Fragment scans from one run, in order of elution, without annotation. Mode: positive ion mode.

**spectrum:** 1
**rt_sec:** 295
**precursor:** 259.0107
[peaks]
98.9452|14.8
100.9587|5.3
112.9624|8.5
130.9752|100.0
148.9878|72.9
166.9561|7.5
166.9993|24.1
168.9528|5.3
183.0374|4.4
184.9671|7.7
//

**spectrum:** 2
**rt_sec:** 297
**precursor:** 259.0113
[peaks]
86.9424|3.6
98.9454|8.4
100.9614|6.8
107.0202|4.0
112.9617|8.2
118.9729|6.7
130.9752|100.0
136.0508|5.0
148.9888|52.5
166.9565|6.7
167.0015|28.2
184.9725|8.5
223.0288|7.4
//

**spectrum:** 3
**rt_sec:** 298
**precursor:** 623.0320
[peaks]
269.9232|5.2
289.9312|6.4
331.9442|11.2
351.9504|10.8
353.9480|5.5
373.9553|5.3
393.9635|24.7
395.9618|5.2
413.9711|14.9
415.9665|12.6
455.9829|20.0
457.9761|6.2
475.9895|23.7
477.9849|39.4
540.0037|100.0
541.0052|7.9
558.0154|32.7
623.0313|86.8
//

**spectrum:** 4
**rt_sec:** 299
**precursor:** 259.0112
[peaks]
98.9439|8.7
100.9591|3.9
112.9604|5.9
116.9573|3.5
118.9747|4.8
130.9757|100.0
136.0498|6.6
148.9883|61.6
152.9835|5.2
166.9587|3.4
167.0008|21.2
184.9657|4.6
//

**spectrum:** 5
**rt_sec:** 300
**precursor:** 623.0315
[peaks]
287.9348|4.9
289.9315|6.5
329.9485|5.1
331.9447|12.6
351.9515|8.9
353.9475|5.3
373.9579|4.7
393.9638|24.0
413.9705|13.5
415.9663|13.2
455.9829|20.6
457.9781|6.7
475.9899|26.3
477.9857|39.7
540.0045|100.0
541.0074|10.2
558.0150|31.5
623.0317|89.2
//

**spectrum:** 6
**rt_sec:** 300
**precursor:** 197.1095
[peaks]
68.0123|4.9
70.0295|44.6
72.0467|14.5
98.0295|44.9
99.0333|4.3
100.0438|4.4
109.0494|3.7
111.9989|7.1
124.0849|34.6
126.0504|4.7
141.1125|12.3
153.0426|17.0
154.0502|100.0
155.0504|8.3
169.1118|20.8
195.0913|3.4
197.1098|35.4
//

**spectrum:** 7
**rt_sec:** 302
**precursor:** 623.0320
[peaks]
289.9315|6.8
290.9146|4.3
331.9445|10.8
351.9529|7.5
353.9462|4.4
393.9642|22.3
395.9603|4.1
413.9709|14.2
415.9668|13.1
455.9829|18.3
457.9799|6.9
475.9909|22.7
477.9860|35.6
478.9817|4.2
540.0042|100.0
541.0069|8.0
558.0153|33.2
623.0317|81.5
//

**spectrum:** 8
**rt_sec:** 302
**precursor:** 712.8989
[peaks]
86.0635|26.1
129.0747|18.9
176.0163|22.1
199.1612|18.4
201.1049|68.9
227.1626|13.3
229.1026|28.3
231.0633|100.0
232.0660|20.2
247.0593|22.7
258.0938|25.3
274.1077|13.2
284.1495|18.0
286.1285|16.4
302.1067|49.1
399.1238|19.1
417.1384|51.9
530.2236|18.2
//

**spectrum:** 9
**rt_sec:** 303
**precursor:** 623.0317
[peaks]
289.9319|7.2
290.9159|4.5
329.9503|4.7
331.9449|13.8
333.9403|5.1
351.9512|8.6
353.9468|4.8
393.9631|24.1
413.9714|16.0
415.9666|14.3
455.9830|19.5
457.9786|6.0
475.9899|23.2
477.9853|40.4
540.0041|100.0
541.0068|9.4
558.0151|34.7
623.0307|92.0
//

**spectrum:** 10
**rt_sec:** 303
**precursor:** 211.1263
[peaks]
69.0355|6.0
70.0299|57.9
72.0096|13.2
86.0629|39.9
92.9913|6.2
98.0287|65.5
114.0630|39.7
125.0442|9.6
130.9767|9.4
138.1023|85.8
139.1058|6.7
153.0417|15.0
154.0507|100.0
155.0557|11.8
155.1310|20.5
166.0993|9.6
183.1280|41.6
211.1268|60.2
//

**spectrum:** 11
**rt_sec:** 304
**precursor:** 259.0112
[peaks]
98.9447|5.9
112.9618|6.0
130.9752|100.0
148.9888|56.2
166.9521|5.4
167.0004|23.0
184.9671|9.3
197.1087|5.0
//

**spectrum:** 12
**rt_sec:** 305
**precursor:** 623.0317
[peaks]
269.9244|4.6
289.9318|7.2
331.9431|14.1
351.9507|9.5
353.9480|4.8
373.9565|4.9
393.9637|22.7
395.9593|4.4
413.9710|14.2
415.9663|13.9
455.9831|19.5
457.9784|5.6
475.9897|22.4
477.9859|39.8
540.0036|100.0
541.0061|10.2
558.0142|32.7
623.0314|84.3
//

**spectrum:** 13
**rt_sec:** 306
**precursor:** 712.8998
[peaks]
86.0637|41.7
129.0761|16.4
143.0565|11.8
201.1035|45.4
203.0656|10.8
229.1028|20.5
231.0631|100.0
247.0607|14.9
258.0943|20.1
284.1482|18.0
286.1299|11.1
300.1430|18.5
302.1054|47.0
342.1921|14.6
399.1237|18.7
417.1359|55.7
418.1381|14.3
530.2250|15.1
//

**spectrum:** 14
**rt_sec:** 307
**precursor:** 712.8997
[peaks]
86.0642|29.3
129.0751|22.4
147.0885|12.2
199.1608|14.8
201.1046|47.9
229.1017|39.4
231.0633|100.0
247.0593|20.6
258.0941|22.8
274.1082|15.8
284.1470|17.1
286.1286|16.1
300.1431|18.7
302.1050|41.8
399.1263|14.4
417.1373|44.9
418.1397|12.1
530.2238|17.5
//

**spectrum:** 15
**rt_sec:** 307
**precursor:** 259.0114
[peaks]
98.9454|5.3
112.9627|13.5
130.9754|100.0
148.9870|67.9
166.9544|5.3
167.0003|24.4
184.9731|5.2
//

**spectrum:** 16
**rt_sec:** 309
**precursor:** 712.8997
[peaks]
86.0644|25.0
129.0761|13.8
187.1242|14.1
201.1034|46.0
203.0659|18.5
229.1003|23.2
231.0636|100.0
232.0659|14.6
247.0619|17.0
258.0932|15.9
274.1083|15.5
286.1301|18.6
300.1441|13.9
302.1049|35.2
399.1256|24.3
417.1391|54.4
418.1394|13.4
530.2275|17.4
//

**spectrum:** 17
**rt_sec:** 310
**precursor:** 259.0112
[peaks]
98.9434|6.2
112.9627|9.7
116.9590|6.3
130.9744|100.0
148.9887|63.5
155.0357|8.9
166.9554|8.3
167.0018|29.6
184.9670|7.4
202.9813|6.5
223.0347|5.4
229.0445|8.2
//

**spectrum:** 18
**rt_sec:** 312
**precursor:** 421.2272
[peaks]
98.9448|13.4
100.9603|6.2
130.9753|64.4
146.9574|31.1
148.9868|63.1
167.0025|15.6
203.0289|11.3
221.0363|26.3
267.9288|9.6
291.9313|6.2
297.9793|6.4
321.1336|74.5
322.1415|8.4
351.9509|9.8
393.9669|5.9
397.9661|6.9
419.1761|9.1
421.2245|100.0
//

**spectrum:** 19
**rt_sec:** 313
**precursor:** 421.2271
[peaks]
112.9627|27.8
130.9752|74.9
134.9734|9.1
141.0639|12.4
146.9580|58.7
148.9885|72.3
167.0001|22.4
203.0263|25.7
211.1277|22.4
221.0374|43.0
223.0334|12.4
311.9364|9.1
321.1324|100.0
322.1369|14.9
373.9575|8.5
393.9686|10.3
419.1762|8.7
421.2279|84.9
//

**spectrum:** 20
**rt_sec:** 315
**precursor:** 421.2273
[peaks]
98.9416|17.4
130.9758|100.0
146.9616|16.3
148.9882|98.7
167.0001|30.4
205.0225|10.5
221.0345|11.6
269.9203|12.2
321.1312|14.5
331.9429|11.3
333.9461|11.5
353.9442|10.5
421.2292|17.9
//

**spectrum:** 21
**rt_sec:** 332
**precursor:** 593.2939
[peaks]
311.2846|100.0
312.2856|25.3
313.2931|2.4
324.0368|3.3
510.3499|2.8
511.3445|3.2
547.2918|5.1
591.2778|3.1
593.2917|30.5
//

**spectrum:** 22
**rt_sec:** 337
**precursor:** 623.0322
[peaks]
289.9310|8.5
290.9147|4.7
291.9251|4.9
329.9480|4.9
331.9441|13.1
351.9516|9.3
353.9479|4.6
393.9644|24.3
413.9716|15.6
415.9670|13.7
455.9831|22.7
457.9795|7.6
475.9893|22.1
477.9863|38.0
540.0044|100.0
541.0040|10.2
558.0153|33.6
623.0318|93.5
//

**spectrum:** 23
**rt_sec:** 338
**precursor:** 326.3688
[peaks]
130.9736|1.5
184.1833|1.4
186.2015|23.9
187.2044|3.3
197.0562|1.1
326.3681|100.0
//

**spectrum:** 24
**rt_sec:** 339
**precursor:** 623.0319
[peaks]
287.9367|4.3
289.9301|6.9
290.9156|5.5
331.9446|12.0
351.9529|8.8
353.9460|4.7
373.9571|5.5
393.9641|24.8
413.9707|15.8
415.9661|13.5
455.9821|20.9
457.9774|6.9
475.9898|22.9
477.9858|38.7
540.0037|100.0
541.0057|8.4
558.0151|33.4
623.0323|82.1
//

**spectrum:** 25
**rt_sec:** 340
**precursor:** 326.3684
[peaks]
186.2011|23.1
187.2044|3.8
326.3677|100.0
//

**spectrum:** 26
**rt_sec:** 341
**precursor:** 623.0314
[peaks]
269.9230|5.1
289.9302|7.5
331.9441|12.0
351.9516|9.8
353.9489|4.7
373.9570|4.4
393.9635|22.9
395.9582|5.0
413.9708|15.9
415.9662|13.6
455.9825|20.4
457.9787|7.2
475.9894|23.5
477.9857|41.2
540.0037|100.0
541.0060|10.2
558.0152|34.3
623.0317|88.2
//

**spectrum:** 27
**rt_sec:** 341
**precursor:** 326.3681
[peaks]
85.0712|2.2
184.1844|3.6
186.2012|24.7
187.2065|4.2
326.3672|100.0
//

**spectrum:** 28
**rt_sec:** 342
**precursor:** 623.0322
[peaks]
269.9236|5.0
289.9311|7.4
331.9434|12.2
333.9410|5.1
351.9518|9.8
353.9478|5.4
393.9633|24.4
395.9585|5.4
413.9714|16.0
415.9668|14.0
455.9835|20.7
457.9794|7.0
475.9903|23.7
477.9853|39.0
540.0037|100.0
541.0049|10.7
558.0148|31.9
623.0317|81.1
//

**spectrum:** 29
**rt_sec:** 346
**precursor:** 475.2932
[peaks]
147.0934|4.5
251.0331|96.6
252.0339|6.8
269.0427|5.2
307.0971|100.0
308.1034|13.6
309.1051|3.6
363.1633|81.8
364.1686|19.3
365.1714|3.3
419.2229|3.2
420.2309|3.2
473.2854|3.0
473.3234|3.7
//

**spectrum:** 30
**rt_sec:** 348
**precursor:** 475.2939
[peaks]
147.0919|4.5
229.1433|3.1
251.0308|96.6
252.0373|17.6
253.0380|2.1
269.0469|5.1
307.0979|100.0
308.1023|21.3
309.1077|2.6
363.1632|84.1
364.1666|18.7
365.1678|4.3
419.2304|4.0
//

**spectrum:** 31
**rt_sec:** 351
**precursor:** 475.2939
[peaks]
147.0963|2.2
174.9958|2.4
251.0318|100.0
252.0353|15.1
253.0376|2.1
269.0454|2.7
307.0978|84.8
308.1024|18.4
309.1015|2.7
325.1093|2.4
363.1641|64.3
364.1690|13.6
365.1697|2.5
419.2246|3.4
420.2310|2.5
//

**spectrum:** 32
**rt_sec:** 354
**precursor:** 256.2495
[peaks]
69.0350|5.1
102.0623|10.0
116.0792|10.1
130.9755|7.5
256.2487|100.0
//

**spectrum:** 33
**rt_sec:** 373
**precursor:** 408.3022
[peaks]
80.9846|13.2
93.9957|24.0
108.0117|10.6
109.0205|6.2
122.0284|4.8
136.0475|9.7
150.0646|15.0
164.0817|28.5
178.1000|25.2
179.0997|5.0
192.1139|4.7
206.1322|18.8
207.1377|6.6
221.1565|4.1
248.1468|7.3
250.1626|100.0
251.1659|19.4
266.1593|26.0
//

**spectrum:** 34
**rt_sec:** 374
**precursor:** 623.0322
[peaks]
269.9233|4.8
289.9300|5.0
290.9146|4.9
331.9436|13.2
351.9514|10.0
353.9477|5.1
393.9637|21.6
413.9705|15.3
415.9666|13.4
455.9829|17.8
457.9790|6.9
475.9902|22.3
477.9849|34.5
540.0043|100.0
541.0073|8.4
558.0157|32.2
559.0174|4.4
623.0320|92.7
//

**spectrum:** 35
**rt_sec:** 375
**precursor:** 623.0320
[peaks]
269.9235|5.3
289.9298|6.1
291.9268|4.5
331.9431|14.1
351.9506|8.9
353.9454|4.0
373.9564|4.3
393.9632|21.2
413.9713|13.6
415.9669|15.4
455.9825|19.5
457.9791|5.7
475.9890|22.9
477.9858|37.6
540.0037|100.0
541.0064|8.4
558.0150|30.4
623.0318|89.9
//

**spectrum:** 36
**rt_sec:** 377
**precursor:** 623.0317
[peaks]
125.9644|5.2
269.9229|5.7
287.9344|5.1
289.9302|7.3
290.9153|4.8
331.9445|12.8
351.9508|8.6
393.9640|22.1
413.9706|14.3
415.9680|13.5
455.9835|21.4
457.9789|5.4
475.9903|22.5
477.9859|36.9
540.0043|100.0
541.0048|9.3
558.0151|31.9
623.0319|87.5
//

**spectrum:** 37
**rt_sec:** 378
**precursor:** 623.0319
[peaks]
125.9647|4.3
287.9348|5.0
289.9313|7.4
291.9271|4.7
331.9447|11.4
351.9514|7.9
353.9458|5.6
393.9638|21.5
413.9711|14.0
415.9684|14.0
455.9828|18.2
457.9793|5.3
475.9897|19.9
477.9861|35.9
540.0046|100.0
541.0075|8.0
558.0162|30.3
623.0316|76.9
//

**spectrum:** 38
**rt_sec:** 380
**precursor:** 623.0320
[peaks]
269.9236|4.8
287.9357|5.0
289.9316|5.3
329.9497|4.5
331.9435|12.9
351.9522|9.4
353.9470|5.1
393.9640|25.1
413.9709|15.1
415.9666|13.4
455.9819|18.1
457.9801|5.2
475.9908|21.3
477.9850|36.9
540.0037|100.0
541.0041|10.2
558.0150|33.9
623.0322|89.9
//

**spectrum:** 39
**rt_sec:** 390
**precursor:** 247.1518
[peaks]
83.0264|4.1
98.0285|4.4
107.0318|6.9
120.0527|13.1
124.0603|100.0
125.0610|5.4
148.0613|21.3
154.0517|10.2
165.0934|5.7
//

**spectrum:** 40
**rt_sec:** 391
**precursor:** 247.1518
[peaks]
83.0282|7.1
98.0306|6.2
107.0298|7.1
120.0532|13.7
124.0602|100.0
125.0626|5.1
148.0630|32.6
154.0493|11.1
165.0898|13.1
189.0937|4.1
//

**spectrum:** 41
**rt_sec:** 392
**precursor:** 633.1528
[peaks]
194.9795|2.0
223.0482|6.8
225.0306|1.9
226.0267|2.8
285.0006|2.8
285.9938|3.3
299.0505|4.1
300.0503|2.1
301.0522|4.5
355.0591|3.8
356.0602|3.0
357.0599|8.3
358.0594|2.5
361.0189|3.0
372.0911|1.9
373.0923|2.5
437.1931|1.9
633.1495|100.0
//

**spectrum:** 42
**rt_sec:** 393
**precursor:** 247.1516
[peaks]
65.9999|3.2
70.0296|4.2
98.0285|3.8
103.0236|3.8
107.0316|10.5
120.0535|23.0
124.0596|100.0
148.0629|24.8
154.0488|11.8
165.0919|8.0
172.0943|4.3
//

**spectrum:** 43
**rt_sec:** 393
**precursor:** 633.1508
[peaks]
73.0122|1.5
223.0442|1.5
225.0342|2.2
227.0174|1.6
283.0392|2.4
284.9955|2.1
285.9993|3.0
286.9926|3.3
299.0508|3.2
300.0507|1.8
301.0444|2.7
343.0043|1.6
355.0640|3.8
356.0618|3.6
357.0603|8.7
359.0207|1.5
361.0192|2.9
633.1508|100.0
//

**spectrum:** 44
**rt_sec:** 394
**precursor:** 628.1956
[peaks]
167.0323|12.5
223.0465|56.7
225.0259|31.1
266.9851|14.3
281.0386|12.7
284.9969|53.9
286.9963|10.7
299.0498|55.1
300.0512|21.4
301.0526|10.7
355.0622|100.0
356.0621|39.0
357.0604|24.6
359.0199|23.4
360.0178|13.1
371.0922|21.0
429.0810|11.5
625.0364|18.3
//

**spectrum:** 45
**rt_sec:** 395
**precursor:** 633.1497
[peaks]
223.0478|3.6
224.0455|2.3
225.0284|3.4
225.0412|3.6
227.0260|2.3
284.9978|3.7
285.9976|3.0
286.9931|5.6
299.0499|3.5
301.0481|3.2
355.0605|6.7
356.0605|5.0
357.0573|10.2
358.0615|2.8
359.0192|2.4
360.0175|2.2
361.0154|2.5
633.1495|100.0
//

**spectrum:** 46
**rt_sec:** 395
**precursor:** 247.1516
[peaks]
83.0263|7.7
98.0291|4.4
103.0248|2.8
107.0306|7.6
108.0363|3.1
120.0533|11.9
124.0599|100.0
125.0596|4.0
148.0626|38.9
149.0658|4.6
154.0514|9.9
165.0890|9.1
172.0916|5.2
//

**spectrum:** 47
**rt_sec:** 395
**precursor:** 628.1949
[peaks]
149.0223|9.3
223.0464|48.8
224.0455|11.1
225.0259|26.2
266.9856|11.8
281.0373|7.6
284.9972|50.6
285.9977|10.3
299.0487|52.2
300.0510|13.1
301.0471|10.7
341.0084|11.2
355.0611|100.0
356.0625|45.8
357.0594|18.4
359.0197|24.2
361.0154|9.6
371.0947|13.5
//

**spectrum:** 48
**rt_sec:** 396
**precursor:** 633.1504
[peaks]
223.0480|6.5
224.0473|3.3
225.0283|6.0
225.0429|5.8
227.0237|2.7
268.9801|3.1
284.9952|7.4
286.9955|5.9
299.0533|8.2
300.0506|4.4
301.0483|4.0
355.0633|7.1
356.0599|5.0
357.0622|9.6
358.0594|6.2
360.0188|2.7
361.0200|4.0
633.1501|100.0
//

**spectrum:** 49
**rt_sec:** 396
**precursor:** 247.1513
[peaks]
98.0303|3.5
107.0307|15.9
108.0354|2.5
120.0532|10.6
121.0532|2.5
124.0596|100.0
125.0636|6.3
148.0627|29.5
149.0683|2.8
154.0496|8.5
165.0902|11.2
172.0898|3.0
189.0928|5.3
//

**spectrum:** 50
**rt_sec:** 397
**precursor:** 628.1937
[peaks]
73.0123|10.9
149.0213|10.1
223.0467|74.2
225.0288|19.3
266.9858|11.8
268.9654|11.3
281.0440|11.5
284.9974|39.7
299.0489|58.6
300.0558|12.0
301.0487|14.2
355.0609|100.0
356.0629|41.2
357.0528|15.1
359.0227|20.0
371.0935|25.4
429.0804|11.4
625.0366|18.9
//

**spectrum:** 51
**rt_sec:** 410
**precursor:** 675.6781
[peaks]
97.0333|4.6
97.0700|8.4
111.0869|6.8
125.0698|4.6
135.0905|6.6
139.0885|4.6
149.1062|6.2
177.1424|4.6
181.1393|4.3
226.1986|6.9
254.2356|4.8
282.2729|4.3
303.2940|13.4
321.3036|26.7
322.3056|7.4
338.3317|100.0
339.3352|28.7
537.4872|12.8
//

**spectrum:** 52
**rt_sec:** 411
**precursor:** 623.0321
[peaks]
289.9303|5.6
329.9489|4.7
331.9445|11.7
333.9395|4.7
351.9508|9.2
373.9576|4.5
391.9699|4.2
393.9639|23.4
413.9709|13.6
415.9664|13.5
455.9823|18.3
457.9799|6.1
475.9896|21.1
477.9854|37.5
540.0042|100.0
541.0062|8.2
558.0145|31.4
623.0313|92.2
//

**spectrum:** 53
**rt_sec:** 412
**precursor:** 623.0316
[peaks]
269.9245|5.1
287.9360|5.1
289.9308|8.6
331.9445|12.7
351.9516|8.9
353.9472|5.2
393.9639|28.4
395.9606|5.6
413.9697|16.4
415.9666|15.0
455.9828|22.0
457.9797|6.0
475.9903|23.3
477.9853|37.6
540.0041|100.0
541.0067|7.8
558.0161|33.2
623.0320|89.5
//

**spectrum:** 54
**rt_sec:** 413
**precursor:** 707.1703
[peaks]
223.0456|4.2
225.0284|2.1
284.9962|3.0
286.9939|2.0
299.0507|4.1
300.0539|2.4
301.0455|3.9
355.0620|6.6
356.0623|5.6
357.0587|7.9
359.0189|3.8
360.0254|2.9
361.0173|5.2
362.0192|2.0
371.0888|2.0
431.0809|2.5
537.4869|3.4
707.1696|100.0
//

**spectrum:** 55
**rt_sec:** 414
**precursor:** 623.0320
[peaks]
125.9643|4.5
289.9316|8.0
291.9276|4.8
331.9442|13.0
351.9525|8.0
353.9457|5.3
393.9633|24.6
395.9581|4.9
413.9702|15.6
415.9659|14.7
455.9827|22.5
457.9785|6.3
475.9893|24.8
477.9854|36.9
540.0038|100.0
541.0063|9.3
558.0153|36.7
623.0313|90.5
//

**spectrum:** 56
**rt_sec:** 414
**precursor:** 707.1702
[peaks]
223.0480|3.4
224.0467|2.8
225.0264|2.5
284.9978|4.3
286.9981|2.7
299.0524|6.0
300.0498|2.3
301.0466|3.0
355.0602|6.8
356.0627|6.0
357.0603|7.2
358.0570|3.0
359.0198|3.5
360.0228|2.3
361.0181|5.1
373.0917|2.4
537.4844|2.7
707.1707|100.0
//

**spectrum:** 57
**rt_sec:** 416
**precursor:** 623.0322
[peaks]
269.9228|5.3
289.9319|6.5
290.9174|4.9
331.9444|13.7
351.9514|10.0
373.9562|5.3
393.9644|24.4
395.9610|4.6
413.9710|16.9
415.9672|14.0
455.9834|19.9
457.9784|7.0
475.9893|22.2
477.9857|40.2
540.0042|100.0
541.0063|9.4
558.0156|34.9
623.0320|86.9
//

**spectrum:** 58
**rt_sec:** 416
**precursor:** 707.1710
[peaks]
223.0467|4.9
225.0303|2.7
285.0008|2.6
285.9967|2.5
286.9932|2.5
299.0500|4.7
300.0507|2.5
301.0461|2.7
355.0607|5.6
356.0622|3.8
357.0603|8.9
358.0597|2.5
359.0236|3.2
361.0167|4.3
373.0939|3.2
431.0789|3.2
537.4847|2.9
707.1707|100.0
//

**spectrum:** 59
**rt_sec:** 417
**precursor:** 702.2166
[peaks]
167.0339|12.6
194.9843|24.9
223.0473|42.3
224.0478|13.5
225.0262|21.2
281.0406|12.9
284.9982|35.9
299.0506|41.9
300.0510|16.3
301.0479|11.8
341.0072|14.8
355.0617|100.0
356.0615|36.1
357.0618|18.0
359.0214|41.4
360.0221|20.9
371.0919|16.4
429.0832|12.3
//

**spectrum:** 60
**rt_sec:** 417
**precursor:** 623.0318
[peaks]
125.9650|5.0
269.9243|5.2
289.9307|6.5
331.9445|12.4
333.9386|4.8
351.9509|9.0
353.9474|5.1
393.9633|21.8
413.9709|12.8
415.9673|12.8
455.9821|19.6
457.9789|5.5
475.9908|20.3
477.9856|39.0
540.0043|100.0
541.0071|8.5
558.0155|32.2
623.0317|85.0
//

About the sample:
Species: Roseomonas sp.
Instrument: impact HD
Medium: TSB
Material: culture extract of skin isolate
Extract: SPE HLB, 100% MeOH elution
Setting: human skin isolate
Project: Human Skin Microbiome Isolates
